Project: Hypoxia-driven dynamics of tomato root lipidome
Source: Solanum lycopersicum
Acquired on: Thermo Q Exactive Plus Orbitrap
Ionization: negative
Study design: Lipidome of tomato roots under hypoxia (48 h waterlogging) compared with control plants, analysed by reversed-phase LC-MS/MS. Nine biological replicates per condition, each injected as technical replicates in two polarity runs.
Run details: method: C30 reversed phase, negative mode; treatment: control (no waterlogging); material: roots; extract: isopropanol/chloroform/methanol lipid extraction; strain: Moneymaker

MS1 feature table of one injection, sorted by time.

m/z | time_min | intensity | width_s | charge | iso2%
789.480 | 9.45 | 1.9e5 | 13 | 1 | -
112.945 | 9.45 | 1.3e5 | 14 | - | -
608.394 | 9.45 | 6.4e4 | 14 | - | -
200.851 | 9.48 | 2.5e5 | 35 | - | -
588.431 | 9.48 | 1.2e5 | 8 | 1 | -
159.893 | 9.48 | 1.0e5 | 194 | - | -
335.856 | 9.48 | 9.9e4 | 46 | - | -
401.881 | 9.48 | 7.0e4 | 32 | - | -
127.039 | 9.48 | 6.5e4 | 62 | - | -
257.908 | 9.51 | 1.6e5 | 30 | - | -
669.459 | 9.51 | 1.1e5 | 18 | 1 | -
415.881 | 9.51 | 8.3e4 | 29 | - | -
299.776 | 9.51 | 8.1e4 | 27 | - | -
112.988 | 9.53 | 1.8e5 | 200 | - | -
371.886 | 9.53 | 6.4e4 | 27 | - | -
115.915 | 9.59 | 2.0e5 | 24 | - | -
697.490 | 9.59 | 1.2e5 | 18 | 1 | -
119.933 | 9.59 | 6.1e4 | 37 | - | -
607.422 | 9.61 | 1.5e5 | 14 | 1 | -
222.030 | 9.61 | 5.4e4 | 45 | - | -
112.980 | 9.64 | 1.7e5 | 21 | - | -
115.879 | 9.64 | 1.3e5 | 18 | - | -
144.917 | 9.64 | 1.1e5 | 80 | - | -
335.912 | 9.64 | 7.8e4 | 35 | - | -
341.306 | 9.64 | 5.5e4 | 16 | - | -
517.390 | 9.69 | 1.1e5 | 6 | - | -
765.472 | 9.72 | 9.5e4 | 18 | 1 | -
132.927 | 9.72 | 5.6e4 | 13 | - | -
144.980 | 9.75 | 7.9e4 | 24 | - | -
158.911 | 9.75 | 6.9e4 | 13 | - | -
223.046 | 9.75 | 5.1e4 | 96 | - | -
115.915 | 9.77 | 2.1e5 | 32 | - | -
158.968 | 9.77 | 1.7e5 | 51 | - | -
115.960 | 9.77 | 1.5e5 | 37 | 1 | -
762.472 | 9.77 | 1.2e5 | 16 | 1 | -
115.926 | 9.77 | 5.1e4 | 72 | - | -
796.514 | 9.80 | 1.6e5 | 14 | - | -
118.931 | 9.80 | 1.5e5 | 21 | - | -
157.900 | 9.80 | 1.5e5 | 168 | - | -
152.034 | 9.80 | 8.1e4 | 26 | - | -
